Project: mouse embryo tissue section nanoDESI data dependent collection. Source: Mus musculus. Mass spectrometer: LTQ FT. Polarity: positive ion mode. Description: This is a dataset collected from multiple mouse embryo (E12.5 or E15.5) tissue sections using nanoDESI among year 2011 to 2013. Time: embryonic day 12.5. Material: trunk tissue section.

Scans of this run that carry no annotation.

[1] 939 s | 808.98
++++ (> 50 %): 749.5314
+++ (20–50 %): 625.5547, 748.8185, 750.4612
++ (5–20 %): 624.4899, 626.6787, 747.9703
+ (≤ 5 %): 552.3171, 603.6655, 767.4983

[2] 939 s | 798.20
++++ (> 50 %): 739.5109
++ (5–20 %): 615.3943, 737.4615, 738.6519
+ (≤ 5 %): 614.6907, 753.4595

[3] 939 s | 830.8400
++++ (> 50 %): 771.4618
+++ (20–50 %): 647.5428, 770.4672, 772.4685
++ (5–20 %): 545.3359, 546.3528, 646.7288, 648.6766, 756.5710, 769.6661

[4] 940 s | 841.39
++++ (> 50 %): 772.4747, 782.5505
+++ (20–50 %): 773.5591, 781.5045, 783.5824
++ (5–20 %): 556.4135, 756.5714, 757.5256, 780.5764, 797.5170

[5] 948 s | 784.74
++++ (> 50 %): 724.4871, 725.4764
+++ (20–50 %): 600.5500
++ (5–20 %): 601.5662, 723.6007
+ (≤ 5 %): 578.6462, 579.7720, 599.5427

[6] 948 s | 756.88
++++ (> 50 %): 696.4806, 697.4407
+++ (20–50 %): 573.5180, 698.4675
++ (5–20 %): 572.5847, 574.5971, 631.4603, 695.5876
+ (≤ 5 %): 551.6237, 571.7349

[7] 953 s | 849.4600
++++ (> 50 %): 789.4441
+++ (20–50 %): 780.4387, 790.5101, 791.4802
++ (5–20 %): 665.3052, 666.4385, 763.6178, 781.6814, 782.5713
+ (≤ 5 %): 568.2836

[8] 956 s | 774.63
++++ (> 50 %): 714.4125
+++ (20–50 %): 715.4158
++ (5–20 %): 649.6409, 650.6698, 713.6396, 716.5210, 731.5157, 732.6312
+ (≤ 5 %): 651.6169, 730.7175

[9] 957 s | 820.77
++++ (> 50 %): 760.6989, 761.4819, 776.5331, 777.5254
+++ (20–50 %): 538.2799
++ (5–20 %): 373.3755, 536.3572, 637.4781, 678.5581, 759.6909

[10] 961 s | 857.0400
++++ (> 50 %): 797.4567
+++ (20–50 %): 673.6005, 769.5912, 796.5140, 798.4957
++ (5–20 %): 572.3978, 672.7034, 674.6700, 770.5629, 782.6373

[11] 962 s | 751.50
++++ (> 50 %): 627.5653
+++ (20–50 %): 626.4516, 692.4126, 693.4255
++ (5–20 %): 496.4363, 569.6057, 605.4917, 628.5668, 691.3597, 707.5554

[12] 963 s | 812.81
++++ (> 50 %): 752.4691
+++ (20–50 %): 528.3416, 753.5065
++ (5–20 %): 463.3244, 508.4355, 529.3619, 628.6553, 629.6042, 754.4916, 769.5852

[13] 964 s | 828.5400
++++ (> 50 %): 767.5992
+++ (20–50 %): 544.4224, 768.4717
++ (5–20 %): 524.4897, 766.9287, 783.5338, 785.5403
+ (≤ 5 %): 643.5823, 769.4695, 784.6610

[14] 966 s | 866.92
++++ (> 50 %): 779.5487, 806.5258, 807.5251, 808.5479
+++ (20–50 %): 584.3043, 797.6095, 823.5480
++ (5–20 %): 582.4551, 754.5569, 805.4830

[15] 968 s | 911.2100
++++ (> 50 %): 782.4993, 798.5397, 823.4918, 851.4696, 852.5032
+++ (20–50 %): 756.5232, 783.5846, 824.4727, 825.4694, 842.5715

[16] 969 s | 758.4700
++++ (> 50 %): 698.4645
+++ (20–50 %): 574.5261, 697.7980
++ (5–20 %): 552.5239, 699.5259
+ (≤ 5 %): 573.5137, 575.5561

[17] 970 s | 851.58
++++ (> 50 %): 782.5750
+++ (20–50 %): 783.6017, 791.4154, 792.5016, 793.5579
++ (5–20 %): 568.3365, 669.5596, 763.5438, 764.5621, 784.5316

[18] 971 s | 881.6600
++++ (> 50 %): 793.5040
+++ (20–50 %): 821.3860
++ (5–20 %): 596.3502, 598.3773, 812.7406
+ (≤ 5 %): 487.3469, 697.4788, 795.7970, 822.5453, 837.7212

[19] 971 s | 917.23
++++ (> 50 %): 831.5110
+++ (20–50 %): 768.5221, 804.5945, 829.5551, 848.5323, 856.7694, 857.6133, 858.5510
++ (5–20 %): 770.5266, 830.5203

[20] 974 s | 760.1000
++++ (> 50 %): 699.4387
+++ (20–50 %): 698.4436, 700.3975
++ (5–20 %): 480.3903, 569.0625, 575.5958, 635.3771, 636.4885, 701.8224, 717.4910

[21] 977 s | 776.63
++++ (> 50 %): 651.5007, 652.5518, 716.3553, 732.4377
++ (5–20 %): 494.2739, 520.3685, 522.2218, 653.6627, 733.5245, 758.5585

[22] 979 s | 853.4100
++++ (> 50 %): 783.6334, 792.7518, 793.5569
+++ (20–50 %): 568.3245, 784.6262
++ (5–20 %): 524.4167, 669.5608, 791.9156, 794.4554, 809.5276

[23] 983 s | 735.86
++++ (> 50 %): 415.3907, 478.4086, 479.4626, 480.3416, 611.5339, 693.5587
+++ (20–50 %): 413.2729, 676.3275, 677.3822, 691.6818

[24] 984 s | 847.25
++++ (> 50 %): 786.7443, 787.4960
++ (5–20 %): 561.3765, 562.3608, 663.5103, 758.4779, 759.5153, 785.7725, 788.4327, 803.5558

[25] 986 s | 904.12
++++ (> 50 %): 756.6459, 815.5006
+++ (20–50 %): 816.5204, 817.5580, 828.5750, 834.5642, 835.6068, 843.4719, 844.4794, 845.4657

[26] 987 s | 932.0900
++++ (> 50 %): 287.0078
+++ (20–50 %): 783.6012, 784.5990
++ (5–20 %): 785.7144, 845.5747, 856.5830, 862.4285, 871.6486, 872.5011, 873.5327

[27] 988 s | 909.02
++++ (> 50 %): 782.5482, 849.4609, 850.4985
+++ (20–50 %): 756.5376, 796.5276, 820.5228, 821.5143, 832.5944, 840.5780, 848.4703

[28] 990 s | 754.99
++++ (> 50 %): 695.4755
+++ (20–50 %): 571.5118, 694.6539
+ (≤ 5 %): 549.7291, 570.8079, 629.5636, 630.5343, 631.6120, 696.5160

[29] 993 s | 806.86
++++ (> 50 %): 746.5543, 747.4604
+++ (20–50 %): 622.6310, 623.5582
++ (5–20 %): 522.3600, 523.3612, 524.3862, 621.7359, 745.7449, 763.4637

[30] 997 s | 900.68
++++ (> 50 %): 813.5814, 832.5563
+++ (20–50 %): 754.4187, 814.5518, 826.7170, 833.5466, 841.5653, 842.5996
++ (5–20 %): 831.6655, 840.6737

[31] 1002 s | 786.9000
++++ (> 50 %): 726.5139
++ (5–20 %): 602.6562, 725.6609, 742.4480, 743.5441
+ (≤ 5 %): 480.4158, 528.2946, 529.3263, 601.7030, 727.4567

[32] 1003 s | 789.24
++++ (> 50 %): 728.5073, 729.4879, 745.4409
+++ (20–50 %): 441.3240, 506.3591, 647.5338
++ (5–20 %): 504.3736, 605.5503, 727.6853, 744.3590

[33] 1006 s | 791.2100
++++ (> 50 %): 747.5011
+++ (20–50 %): 506.5045, 649.4922, 650.5834, 731.6110, 748.5299, 749.4836
++ (5–20 %): 441.1675, 667.6832, 730.8536

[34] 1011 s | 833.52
++++ (> 50 %): 773.5403, 774.5299
+++ (20–50 %): 649.5669, 775.5283
++ (5–20 %): 650.5182, 651.5238, 772.5769
+ (≤ 5 %): 648.7833, 747.5004, 756.6127

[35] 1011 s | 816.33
++++ (> 50 %): 756.4600, 757.4911
+++ (20–50 %): 773.5656
++ (5–20 %): 633.4662, 674.6901, 675.5805, 755.4012, 758.4789, 772.4830
+ (≤ 5 %): 741.5651

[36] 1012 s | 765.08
++++ (> 50 %): 508.3309, 509.3817, 641.4918, 705.4568, 721.7076
+++ (20–50 %): 463.4068, 507.2709, 693.7731, 696.1281, 720.8541

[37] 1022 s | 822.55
++++ (> 50 %): 762.4465, 778.4274
+++ (20–50 %): 538.3463, 539.3099, 763.4746, 779.5299
++ (5–20 %): 523.3447, 537.3540, 540.2502, 697.5115

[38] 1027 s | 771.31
++++ (> 50 %): 711.3939
+++ (20–50 %): 712.4125
++ (5–20 %): 587.4194, 713.5222
+ (≤ 5 %): 588.4675, 647.6163, 727.7026

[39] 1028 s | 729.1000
++++ (> 50 %): 668.6486, 669.4312
+++ (20–50 %): 545.4241
++ (5–20 %): 667.7985, 670.4059
+ (≤ 5 %): 523.5591, 544.4319, 546.5546

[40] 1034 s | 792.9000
++++ (> 50 %): 748.5186, 749.5299
+++ (20–50 %): 507.3201, 650.6274, 732.5790, 733.4410
++ (5–20 %): 465.2737, 506.4562, 509.4375, 731.9210

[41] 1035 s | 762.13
++++ (> 50 %): 719.6062
+++ (20–50 %): 441.3942, 480.3242, 506.3060, 621.5540, 637.4441, 702.4640, 703.4865
++ (5–20 %): 638.4440, 701.4043

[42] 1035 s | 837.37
++++ (> 50 %): 776.5884
++ (5–20 %): 487.2848, 552.2998, 652.5562, 775.6757, 777.5897, 793.6779
+ (≤ 5 %): 373.3244, 508.3405, 554.4286

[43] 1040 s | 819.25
++++ (> 50 %): 775.4749
+++ (20–50 %): 465.3707, 758.5776, 777.5963
++ (5–20 %): 373.3657, 534.4230, 536.3212, 538.2134, 760.2577, 774.3939

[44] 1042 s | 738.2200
++++ (> 50 %): 613.5275
+++ (20–50 %): 614.6105
++ (5–20 %): 467.4017, 481.5154, 524.1996, 575.3221, 661.7416, 671.0714, 679.1923, 680.8786

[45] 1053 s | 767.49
++++ (> 50 %): 707.5300, 723.4789
+++ (20–50 %): 725.5770
++ (5–20 %): 463.3477, 485.4172, 625.5007, 642.3922, 643.5361, 708.6855, 724.8284

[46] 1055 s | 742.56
++++ (> 50 %): 682.3813, 683.4526
+++ (20–50 %): 617.4484
++ (5–20 %): 437.3741, 465.1246, 485.3716, 559.6270, 579.5817, 618.4255, 619.5309

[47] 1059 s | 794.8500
++++ (> 50 %): 465.3598, 509.2765, 751.6080
+++ (20–50 %): 510.3350, 538.3630, 669.4917, 735.4385, 750.6705, 752.6161
++ (5–20 %): 512.2957

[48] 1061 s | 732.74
++++ (> 50 %): 607.6422, 672.3384
+++ (20–50 %): 453.1867, 463.4459, 475.1239, 608.6371, 633.7314, 673.3696
++ (5–20 %): 585.2614, 688.8491

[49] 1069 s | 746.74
++++ (> 50 %): 621.4054, 622.4401
+++ (20–50 %): 463.2954, 465.2547, 686.3508, 687.5303, 703.4907
++ (5–20 %): 461.4344, 601.4771, 623.4590

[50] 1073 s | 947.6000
++++ (> 50 %): 303.0771, 861.6925
+++ (20–50 %): 764.4525, 784.6708, 799.4734, 859.5356, 872.9661, 878.6069, 888.6803, 889.6990

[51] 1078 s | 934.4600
++++ (> 50 %): 287.0402
+++ (20–50 %): 785.4979, 845.5492, 873.4963
++ (5–20 %): 288.0072, 648.2863, 749.6974, 846.4954, 847.4901, 874.5276

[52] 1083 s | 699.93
++++ (> 50 %): 574.4888
+++ (20–50 %): 552.5611, 575.4591, 639.3837, 640.4387, 641.4337
++ (5–20 %): 515.4785, 517.5116, 553.6136, 573.7174

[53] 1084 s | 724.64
++++ (> 50 %): 666.5220
+++ (20–50 %): 599.5785
++ (5–20 %): 542.5760, 577.5042, 600.5347, 601.6057, 664.4680, 665.7231
+ (≤ 5 %): 541.4850, 578.4926

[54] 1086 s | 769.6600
++++ (> 50 %): 709.5052
+++ (20–50 %): 725.5140
++ (5–20 %): 585.5188, 644.4849, 710.4618, 711.4536, 726.5491
+ (≤ 5 %): 349.3315, 485.2324, 645.4808

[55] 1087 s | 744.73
++++ (> 50 %): 621.6377, 684.4379, 685.4365
+++ (20–50 %): 619.5978, 620.6941
++ (5–20 %): 463.3092, 598.5966, 647.0997, 670.1101, 686.4273

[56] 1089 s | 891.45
++++ (> 50 %): 822.4731, 832.5663, 833.5541
+++ (20–50 %): 803.4360, 823.5409, 830.5526, 831.5397, 834.6006
++ (5–20 %): 756.4600, 824.5884

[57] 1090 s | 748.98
++++ (> 50 %): 463.4104, 624.5886, 625.6569
+++ (20–50 %): 623.4457
++ (5–20 %): 464.4976, 467.3749, 637.9305, 679.9435, 689.1577, 704.7260

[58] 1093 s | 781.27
++++ (> 50 %): 721.4620
+++ (20–50 %): 524.4185, 597.4729, 737.4604
++ (5–20 %): 496.3801, 656.6097, 657.4626, 722.5099, 723.4388, 762.3839

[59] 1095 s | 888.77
++++ (> 50 %): 801.5092, 802.4971, 829.4918, 830.5084
+++ (20–50 %): 705.5756, 820.4943, 828.5996
++ (5–20 %): 725.6069, 741.5630, 814.6833

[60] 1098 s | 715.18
++++ (> 50 %): 437.2654, 589.2795, 590.2723, 655.4301
+++ (20–50 %): 551.7827, 591.4232, 657.5192
++ (5–20 %): 435.4574, 656.5828, 695.7809

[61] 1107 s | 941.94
++++ (> 50 %): 772.7162, 853.6437
+++ (20–50 %): 757.5229, 764.6033, 854.7665, 855.7429, 858.8568, 874.6307, 881.3713, 882.5637

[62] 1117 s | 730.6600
++++ (> 50 %): 670.4071
++ (5–20 %): 546.5034, 669.5878, 671.3837, 672.3945
+ (≤ 5 %): 524.4811, 545.6259, 605.5413

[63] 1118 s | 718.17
++++ (> 50 %): 658.3193
+++ (20–50 %): 657.3662, 659.3321, 700.6119
++ (5–20 %): 437.2590, 463.3945, 534.4956, 649.8176, 660.4799, 699.8278

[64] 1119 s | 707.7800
++++ (> 50 %): 422.0896, 583.5326, 647.3176, 663.3684, 688.6129
+++ (20–50 %): 451.1858, 523.3544, 562.0228, 648.5110, 689.7643

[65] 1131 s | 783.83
++++ (> 50 %): 599.8281, 723.2877, 724.0435
++ (5–20 %): 577.8638, 600.7344
+ (≤ 5 %): 578.9011, 599.1907

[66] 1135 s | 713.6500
++++ (> 50 %): 589.5583, 655.5325
+++ (20–50 %): 531.4330, 588.6832, 590.5135, 653.4565, 654.7283
++ (5–20 %): 587.9135, 671.3173, 696.6260

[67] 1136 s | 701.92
++++ (> 50 %): 641.3508
+++ (20–50 %): 643.3580
++ (5–20 %): 517.4071, 576.4598, 642.3588, 685.0112
+ (≤ 5 %): 574.3878, 655.7063, 657.7485, 682.9991

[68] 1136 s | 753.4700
++++ (> 50 %): 694.7027, 695.5016
+++ (20–50 %): 571.5051
++ (5–20 %): 569.4157, 570.7844, 628.5685, 629.5593, 693.4816
+ (≤ 5 %): 496.3552, 549.6267

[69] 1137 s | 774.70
++++ (> 50 %): 714.5065
+++ (20–50 %): 713.8975, 715.4296
++ (5–20 %): 590.5153, 716.5020, 731.4860
+ (≤ 5 %): 591.5165, 649.5432, 650.5237, 730.6294

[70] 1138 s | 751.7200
++++ (> 50 %): 626.4988, 691.3989, 707.4938
+++ (20–50 %): 494.3527, 627.6025, 732.6154
++ (5–20 %): 480.5013, 496.3899, 567.4918, 588.2017

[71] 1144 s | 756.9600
++++ (> 50 %): 697.4723
+++ (20–50 %): 573.5536, 698.4098
++ (5–20 %): 574.5817, 696.5574
+ (≤ 5 %): 551.5650, 552.7033, 572.7749

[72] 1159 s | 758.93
++++ (> 50 %): 698.4702, 699.4617
++ (5–20 %): 574.6224, 575.5473, 697.4286, 700.5544
+ (≤ 5 %): 552.5540, 553.6913, 573.7161, 740.2875

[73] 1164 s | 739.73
++++ (> 50 %): 615.4821
+++ (20–50 %): 679.3479, 680.4211
++ (5–20 %): 555.6293, 614.5060, 695.4127, 720.5748
+ (≤ 5 %): 556.6429, 681.2252, 721.6292

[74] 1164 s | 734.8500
++++ (> 50 %): 674.1832, 690.4293, 691.5048, 716.3752
+++ (20–50 %): 437.3391, 451.2664, 477.0753, 478.1900, 715.7115, 717.1708

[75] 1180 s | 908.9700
++++ (> 50 %): 820.4744, 823.5807
+++ (20–50 %): 756.6125, 762.8928, 798.7051, 821.6997, 822.7687, 839.7773, 848.4769, 849.4340

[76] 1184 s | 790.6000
++++ (> 50 %): 506.3794, 507.3499, 730.4104, 746.5084
+++ (20–50 %): 441.3602, 442.3860, 463.3841, 505.3598, 508.3459, 665.5378

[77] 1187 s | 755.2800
++++ (> 50 %): 695.4093
+++ (20–50 %): 571.4581
++ (5–20 %): 572.5612, 696.4996
+ (≤ 5 %): 549.5908, 630.5023, 631.5686

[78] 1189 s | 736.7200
++++ (> 50 %): 479.2747, 480.3654, 611.4681, 613.5912, 693.4247
+++ (20–50 %): 415.1634, 589.6362, 676.5980, 717.2329, 718.3856

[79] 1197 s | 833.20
++++ (> 50 %): 773.5059, 774.5040
+++ (20–50 %): 649.5803, 772.5209
++ (5–20 %): 650.5103
+ (≤ 5 %): 648.7531, 757.5157

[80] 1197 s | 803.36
++++ (> 50 %): 743.4791, 744.6926, 745.5187
+++ (20–50 %): 621.5792, 742.6879, 759.5448
++ (5–20 %): 522.3422, 619.4619, 760.5548, 761.5242

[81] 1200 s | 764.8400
++++ (> 50 %): 639.5518, 704.2882, 705.3893, 720.4825
+++ (20–50 %): 479.2508, 480.3172, 506.4194, 721.5393, 745.5419, 746.6118

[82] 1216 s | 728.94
++++ (> 50 %): 669.4787
+++ (20–50 %): 545.4471, 668.6771, 670.4021
++ (5–20 %): 546.4401, 603.4572, 604.5563, 667.7585
+ (≤ 5 %): 523.5389, 544.5210

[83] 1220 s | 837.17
++++ (> 50 %): 776.5707, 777.5930
+++ (20–50 %): 778.5906
++ (5–20 %): 552.2520, 652.6138, 653.6871, 654.7311, 748.6906, 768.5104, 793.5330

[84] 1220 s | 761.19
++++ (> 50 %): 700.4943, 701.4410
+++ (20–50 %): 506.3838, 699.7188, 717.5138, 719.5040
++ (5–20 %): 441.4037, 480.3200, 637.6254, 702.5762

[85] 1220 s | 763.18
++++ (> 50 %): 506.3293, 719.4657
+++ (20–50 %): 441.2765, 480.3146, 621.4420, 720.5977
++ (5–20 %): 415.3287, 463.4119, 507.3871, 703.5814

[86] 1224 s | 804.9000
++++ (> 50 %): 745.4833
+++ (20–50 %): 621.5494, 746.4420
++ (5–20 %): 520.2664, 522.3200, 523.2200, 622.5043, 744.7727, 760.3993, 761.4608

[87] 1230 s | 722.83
++++ (> 50 %): 597.5579, 599.6466
++ (5–20 %): 465.3376, 542.5365, 560.6184, 575.5255, 577.6940, 598.6083, 678.5157, 704.7970

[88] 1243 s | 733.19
++++ (> 50 %): 672.6767, 673.4265
+++ (20–50 %): 549.4391, 671.9011
++ (5–20 %): 478.3662, 607.5207, 608.5510, 634.6865, 645.4240, 700.3782

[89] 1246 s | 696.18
++++ (> 50 %): 571.5209
+++ (20–50 %): 570.7797, 572.4816, 573.5391
++ (5–20 %): 549.4688, 551.4861
+ (≤ 5 %): 547.9526, 550.3621, 636.9398, 638.8708

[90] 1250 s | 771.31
++++ (> 50 %): 711.3835
+++ (20–50 %): 712.4004
++ (5–20 %): 587.3954, 713.5392
+ (≤ 5 %): 588.2773, 646.5551, 647.5984, 727.4215

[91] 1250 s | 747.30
++++ (> 50 %): 687.4463, 703.4330
+++ (20–50 %): 622.5359
++ (5–20 %): 463.2661, 605.6318, 623.5609, 686.3178, 704.5271
+ (≤ 5 %): 386.3488, 481.3937

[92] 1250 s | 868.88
++++ (> 50 %): 756.5526, 799.4823, 800.5302, 809.5833, 810.5646
+++ (20–50 %): 755.8073, 757.5602, 783.5966, 808.7368, 811.6346

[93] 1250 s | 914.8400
++++ (> 50 %): 826.4624
++ (5–20 %): 509.3418, 825.2950, 827.4962, 845.5428, 853.5883, 854.4176, 855.6301, 856.5326, 867.4375

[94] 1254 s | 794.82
++++ (> 50 %): 465.2467, 509.3346, 751.5752
+++ (20–50 %): 466.4073, 510.3463, 538.1069, 669.5499, 750.6893, 752.5488
++ (5–20 %): 735.6030

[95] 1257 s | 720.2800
++++ (> 50 %): 437.3050, 463.2851, 595.5402
+++ (20–50 %): 464.0963, 597.5778, 621.6272, 661.4937, 676.6194, 677.6879, 701.2694

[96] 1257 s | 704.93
++++ (> 50 %): 463.3396, 645.5273
+++ (20–50 %): 521.4347, 605.5295, 644.3932
++ (5–20 %): 417.4305, 419.4749, 660.2418, 661.3854, 672.4258

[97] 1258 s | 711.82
++++ (> 50 %): 587.5519
+++ (20–50 %): 588.5917, 643.8019, 651.5415, 652.3928, 653.6090
++ (5–20 %): 564.4567, 586.3259, 586.9330, 667.4454

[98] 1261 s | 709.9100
++++ (> 50 %): 563.6111, 585.6201
+++ (20–50 %): 564.5457, 584.9703, 586.5035, 651.4196
++ (5–20 %): 454.4765, 527.3657, 562.9397, 650.7135

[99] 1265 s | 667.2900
++++ (> 50 %): 542.5520, 543.5148
+++ (20–50 %): 544.6608
++ (5–20 %): 622.3585
+ (≤ 5 %): 496.4536, 520.9822, 521.7344, 599.8878, 609.3482, 623.3114

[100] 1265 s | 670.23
++++ (> 50 %): 545.4471, 546.5657
+++ (20–50 %): 523.6599, 524.5925, 611.4038, 612.4719
++ (5–20 %): 544.3762, 547.4795, 610.2411, 630.4175
